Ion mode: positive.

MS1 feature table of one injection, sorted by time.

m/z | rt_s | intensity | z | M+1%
145.929 | 553 | 1.5e1 | - | -
141.961 | 554 | 6.5e1 | - | -
112.519 | 554 | 1.2e1 | - | -
139.988 | 554 | 3.2e1 | - | -
112.957 | 555 | 1.9e1 | - | -
140.993 | 555 | 1.9e1 | - | -
101.506 | 555 | 1.1e1 | - | -
182.975 | 556 | 2.1e1 | - | -
169.979 | 556 | 2.0e1 | - | -
171.994 | 556 | 1.6e1 | - | -
117.956 | 557 | 1.2e1 | - | -
114.069 | 557 | 1.1e1 | - | -
114.971 | 557 | 2.0e1 | - | -
130.966 | 560 | 6.6e1 | - | -
258.886 | 561 | 1.6e1 | - | -
141.961 | 562 | 6.6e1 | - | -
143.963 | 562 | 1.7e1 | - | -
182.974 | 563 | 1.5e1 | - | -
186.957 | 563 | 6.2e1 | - | -
171.990 | 564 | 1.9e1 | - | -
112.964 | 565 | 1.5e1 | - | -
303.878 | 565 | 1.1e1 | - | -
184.986 | 566 | 2.9e1 | - | -
113.014 | 566 | 1.5e1 | - | -
153.979 | 566 | 1.2e1 | - | -
241.888 | 567 | 2.3e1 | - | -
143.961 | 567 | 2.1e1 | - | -
154.989 | 568 | 2.0e1 | - | -
117.953 | 568 | 1.6e1 | - | -
110.518 | 568 | 1.0e1 | - | -
111.980 | 569 | 2.3e1 | - | -
139.989 | 570 | 3.4e1 | - | -
114.972 | 571 | 1.3e1 | - | -
112.520 | 571 | 1.0e1 | - | -
184.983 | 572 | 2.5e1 | - | -
101.070 | 572 | 9.1e0 | - | -
169.975 | 573 | 2.2e1 | - | -
243.896 | 573 | 1.0e1 | - | -
145.930 | 574 | 1.5e1 | - | -
241.885 | 574 | 3.1e1 | - | -
113.014 | 574 | 1.7e1 | - | -
111.518 | 575 | 2.2e1 | - | -
140.995 | 575 | 1.6e1 | - | -
186.954 | 575 | 5.7e1 | - | -
117.962 | 575 | 1.4e1 | - | -
199.988 | 576 | 1.2e1 | - | -
258.888 | 577 | 1.4e1 | - | -
110.018 | 579 | 3.4e1 | - | -
139.983 | 580 | 2.8e1 | - | -
130.965 | 582 | 6.8e1 | - | -
159.967 | 582 | 1.6e1 | - | -
169.969 | 582 | 1.2e1 | - | -
130.967 | 582 | 5.7e1 | - | -
115.966 | 583 | 3.4e1 | - | -
171.988 | 585 | 1.1e1 | - | -
171.992 | 588 | 1.6e1 | - | -
112.013 | 588 | 6.1e1 | - | -
258.888 | 588 | 1.7e1 | - | -
169.974 | 589 | 2.1e1 | - | -
112.954 | 590 | 1.9e1 | - | -
114.968 | 590 | 1.2e1 | - | -
208.939 | 590 | 1.0e1 | - | -
186.957 | 592 | 5.5e1 | - | -
100.009 | 592 | 9.1e0 | - | -
117.958 | 593 | 1.2e1 | - | -
112.963 | 593 | 1.5e1 | - | -
100.009 | 593 | 9.1e0 | - | -
158.001 | 594 | 2.2e1 | - | -
140.991 | 594 | 1.3e1 | - | -
111.519 | 595 | 2.6e1 | - | -
154.990 | 595 | 1.9e1 | - | -
111.980 | 596 | 2.4e1 | - | -
114.971 | 596 | 1.9e1 | - | -
126.959 | 596 | 1.1e1 | - | -
183.078 | 597 | 2.9e1 | - | -
184.984 | 597 | 2.6e1 | - | -
165.984 | 597 | 1.4e1 | - | -
113.016 | 598 | 1.4e1 | - | -
115.963 | 598 | 3.0e1 | - | -
171.996 | 599 | 1.1e1 | - | -
117.956 | 600 | 9.1e0 | - | -
415.209 | 600 | 3.4e1 | - | -
140.993 | 600 | 1.9e1 | - | -
172.967 | 600 | 1.1e1 | - | -
154.986 | 601 | 2.4e1 | - | -
112.516 | 601 | 1.8e1 | - | -
100.011 | 601 | 1.0e1 | - | -
141.960 | 602 | 7.0e1 | - | -
165.990 | 602 | 1.0e1 | - | -
258.886 | 603 | 1.5e1 | - | -
111.982 | 603 | 2.7e1 | - | -
115.967 | 604 | 2.6e1 | - | -
156.966 | 604 | 1.1e1 | - | -
143.958 | 605 | 2.3e1 | - | -
112.959 | 605 | 1.4e1 | - | -
186.960 | 605 | 6.6e1 | - | -
154.987 | 605 | 2.5e1 | - | -
241.880 | 605 | 2.2e1 | - | -
171.995 | 605 | 1.0e1 | - | -
100.007 | 606 | 1.5e1 | - | -
115.965 | 609 | 2.6e1 | - | -
337.231 | 610 | 3.4e1 | - | -
114.072 | 610 | 1.1e1 | - | -
153.981 | 611 | 1.2e1 | - | -
497.308 | 612 | 1.2e1 | - | -
367.145 | 613 | 1.8e1 | - | -
111.979 | 613 | 2.2e1 | - | -
154.985 | 613 | 2.1e1 | - | -
169.976 | 614 | 1.9e1 | - | -
114.972 | 614 | 1.2e1 | - | -
163.985 | 614 | 1.0e1 | - | -
142.982 | 615 | 9.7e0 | - | -
141.958 | 615 | 6.0e1 | - | -
159.963 | 615 | 1.2e1 | - | -
699.350 | 616 | 3.5e1 | - | -
115.967 | 616 | 3.3e1 | - | -
140.998 | 616 | 1.9e1 | - | -
139.986 | 617 | 3.6e1 | - | -
694.394 | 617 | 1.9e1 | - | -
112.963 | 617 | 1.6e1 | - | -
366.146 | 617 | 1.0e1 | - | -
368.135 | 617 | 1.0e1 | - | -
130.968 | 617 | 5.0e1 | - | -
101.507 | 617 | 9.4e0 | - | -
353.266 | 618 | 4.8e1 | - | -
346.297 | 618 | 1.7e1 | - | -
143.960 | 619 | 2.9e1 | - | -
169.972 | 619 | 1.2e1 | - | -
113.016 | 620 | 2.1e1 | - | -
112.518 | 620 | 1.7e1 | - | -
497.301 | 621 | 1.6e1 | - | -
172.978 | 622 | 1.1e1 | - | -
112.954 | 622 | 1.2e1 | - | -
335.234 | 622 | 1.2e1 | - | -
101.009 | 623 | 1.0e1 | - | -
141.959 | 623 | 5.6e1 | - | -
101.075 | 623 | 1.2e1 | - | -
659.356 | 624 | 1.3e1 | - | -
139.988 | 625 | 3.5e1 | - | -
171.989 | 625 | 9.2e0 | - | -
143.964 | 627 | 2.5e1 | - | -
112.955 | 627 | 1.3e1 | - | -
700.349 | 628 | 3.2e1 | - | -
111.980 | 628 | 1.9e1 | - | -
101.071 | 628 | 1.7e1 | - | -
140.997 | 628 | 1.9e1 | - | -
694.395 | 629 | 4.1e1 | - | -
138.974 | 630 | 1.5e1 | - | -
520.262 | 631 | 1.8e1 | - | -
126.969 | 631 | 1.0e1 | - | -
184.983 | 632 | 2.7e1 | - | -
186.955 | 632 | 5.2e1 | - | -
101.075 | 633 | 1.7e1 | - | -
700.349 | 633 | 1.8e1 | - | -
139.985 | 635 | 3.9e1 | - | -
139.988 | 635 | 4.2e1 | - | -
335.262 | 636 | 1.5e1 | - | -
141.956 | 636 | 4.9e1 | - | -
128.952 | 637 | 5.1e1 | - | -
143.956 | 638 | 3.0e1 | - | -
111.519 | 638 | 3.6e1 | - | -
140.992 | 638 | 2.2e1 | - | -
113.014 | 638 | 1.6e1 | - | -
303.876 | 639 | 1.2e1 | - | -
111.984 | 640 | 2.2e1 | - | -
101.071 | 641 | 1.5e1 | - | -
186.957 | 641 | 5.4e1 | - | -
143.959 | 641 | 2.5e1 | - | -
165.988 | 641 | 1.2e1 | - | -
731.295 | 642 | 1.5e1 | - | -
477.284 | 642 | 1.5e1 | - | -
730.273 | 643 | 2.7e1 | - | -
159.966 | 643 | 1.6e1 | - | -
699.354 | 644 | 3.8e1 | - | -
100.013 | 644 | 1.2e1 | - | -
113.966 | 644 | 5.9e1 | - | -
140.995 | 644 | 2.1e1 | - | -
144.979 | 645 | 1.0e1 | - | -
130.967 | 646 | 4.4e1 | - | -
143.958 | 646 | 2.7e1 | - | -
169.975 | 646 | 1.9e1 | - | -
335.264 | 646 | 1.2e1 | - | -
492.268 | 646 | 1.1e1 | - | -
476.279 | 646 | 6.0e1 | - | -
112.519 | 646 | 1.6e1 | - | -
153.982 | 646 | 9.6e0 | - | -
200.000 | 647 | 9.1e0 | - | -
113.016 | 648 | 1.7e1 | - | -
140.992 | 649 | 1.8e1 | - | -
114.970 | 650 | 1.2e1 | - | -
519.320 | 650 | 4.7e1 | - | -
172.982 | 651 | 9.1e0 | - | -
111.981 | 653 | 2.2e1 | - | -
115.965 | 653 | 2.7e1 | - | -
140.996 | 653 | 2.1e1 | - | -
186.959 | 655 | 5.3e1 | - | -
165.988 | 655 | 1.0e1 | - | -
139.987 | 656 | 4.6e1 | - | -
184.986 | 656 | 2.9e1 | - | -
141.957 | 656 | 5.8e1 | - | -
